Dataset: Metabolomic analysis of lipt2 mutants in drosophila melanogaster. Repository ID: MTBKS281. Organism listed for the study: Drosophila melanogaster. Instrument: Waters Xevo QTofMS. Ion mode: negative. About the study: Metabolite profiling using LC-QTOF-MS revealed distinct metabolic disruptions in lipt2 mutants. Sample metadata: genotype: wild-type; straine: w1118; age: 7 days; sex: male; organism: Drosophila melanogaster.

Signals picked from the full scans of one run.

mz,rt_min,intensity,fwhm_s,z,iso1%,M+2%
87.005,9.25,8.1e0,6,-,-,-
143.069,9.27,2.1e1,7,-,-,-
134.946,9.27,1.3e1,6,-,-,-
142.021,9.28,1.9e1,15,-,-,-
87.045,9.28,1.2e1,9,-,-,-
201.086,9.28,2.5e0,5,-,-,-
184.066,9.30,7.1e0,7,-,-,-
89.024,9.32,1.7e1,46,-,-,-
108.902,9.33,2.1e1,17,-,-,-
181.069,9.34,2.5e1,7,-,-,-
92.929,9.34,9.9e0,7,-,-,-
117.020,9.34,9.1e0,2,-,-,-
134.888,9.34,8.1e0,6,-,-,-
99.042,9.35,4.1e0,4,-,-,-
144.974,9.37,1.2e1,6,-,-,-
116.931,9.37,7.9e0,4,-,-,-
278.120,9.37,5.7e0,8,-,-,-
157.995,9.38,2.4e1,7,-,-,-
161.081,9.38,1.7e1,20,-,-,-
102.956,9.38,1.0e1,10,-,-,-
87.010,9.38,7.1e0,4,-,-,-
234.968,9.38,3.0e0,6,-,-,-
191.092,9.40,1.7e1,9,-,-,-
611.848,9.40,7.1e0,4,-,-,-
635.895,9.40,5.1e0,6,-,-,-
210.960,9.40,2.0e0,6,-,-,-
200.098,9.41,2.6e1,4,-,-,-
465.977,9.41,1.9e1,6,-,-,-
197.810,9.41,1.7e1,17,-,-,-
173.080,9.41,1.0e1,5,-,-,-
133.014,9.41,9.1e0,6,-,-,-
891.993,9.41,6.1e0,4,-,-,-
156.070,9.41,4.3e0,5,-,-,-
891.019,9.42,2.7e1,5,-,-,-
545.987,9.42,1.5e1,5,-,-,-
103.036,9.42,5.3e0,11,-,-,-
134.895,9.44,3.1e1,6,-,-,-
537.915,9.44,2.4e1,4,-,-,-
195.809,9.44,2.1e1,5,-,-,-
629.946,9.44,4.1e0,4,-,-,-
181.070,9.45,2.6e1,7,-,-,-
169.048,9.45,2.4e1,16,-,-,-
74.940,9.45,9.1e0,5,-,-,-
87.006,9.45,5.1e0,4,-,-,-
280.121,9.46,7.1e0,8,-,-,-
689.780,9.46,3.0e0,5,-,-,-
96.963,9.47,8.1e0,11,-,-,-
202.991,9.48,1.0e1,6,-,-,-
224.979,9.48,5.1e0,8,-,-,-
60.020,9.51,9.3e0,4,-,-,-
117.057,9.51,4.1e0,4,-,-,-
143.981,9.51,3.5e0,3,-,-,-
128.956,9.52,2.6e1,7,-,-,-
320.997,9.52,4.1e0,7,-,-,-
110.902,9.53,1.5e1,8,-,-,-
94.924,9.53,7.7e0,4,-,-,-
158.918,9.53,3.0e0,6,-,-,-
294.108,9.53,3.0e0,5,-,-,-
102.958,9.54,1.3e1,9,-,-,-
143.975,9.54,6.1e0,8,-,-,-
108.904,9.55,2.7e1,7,-,-,-
116.970,9.55,1.8e1,8,-,-,-
129.091,9.55,1.2e1,13,-,-,-
118.969,9.55,7.1e0,8,-,-,-
116.974,9.56,2.3e1,8,-,-,-
110.899,9.56,2.0e1,25,-,-,-
234.977,9.56,6.1e0,6,-,-,-
150.058,9.56,4.1e0,6,-,-,-
145.016,9.58,7.1e0,7,-,-,-
131.946,9.59,7.1e0,6,-,-,-
83.030,9.59,4.4e0,7,-,-,-
195.806,9.60,1.1e1,5,-,-,-
463.967,9.60,8.0e0,6,-,-,-
61.017,9.60,4.1e0,15,-,-,-
172.097,9.60,4.1e0,5,-,-,-
128.959,9.61,3.1e1,23,-,-,-
184.059,9.61,9.1e0,11,-,-,-
89.021,9.64,1.8e1,7,-,-,-
200.098,9.64,1.4e1,3,-,-,-
161.080,9.64,8.2e0,6,-,-,-
114.058,9.65,4.0e0,10,-,-,-
100.936,9.66,2.7e1,18,-,-,-
238.995,9.66,8.1e0,7,-,-,-
113.985,9.66,2.0e0,8,-,-,-
132.949,9.67,2.9e1,4,-,-,-
157.993,9.67,2.5e1,30,-,-,-
117.013,9.67,6.1e0,6,-,-,-
128.003,9.67,5.4e0,3,-,-,-
116.972,9.68,2.0e1,4,-,-,-
134.944,9.68,1.7e1,10,-,-,-
121.035,9.68,4.1e0,4,-,-,-
129.018,9.69,1.1e1,15,-,-,-
254.969,9.69,8.1e0,3,-,-,-
101.020,9.69,4.6e0,8,-,-,-
186.085,9.69,4.1e0,6,-,-,-
134.899,9.71,8.1e0,6,-,-,-
178.939,9.71,5.1e0,7,-,-,-
120.924,9.72,8.6e0,8,-,-,-
112.897,9.73,7.7e0,8,-,-,-
118.971,9.73,7.4e0,14,-,-,-
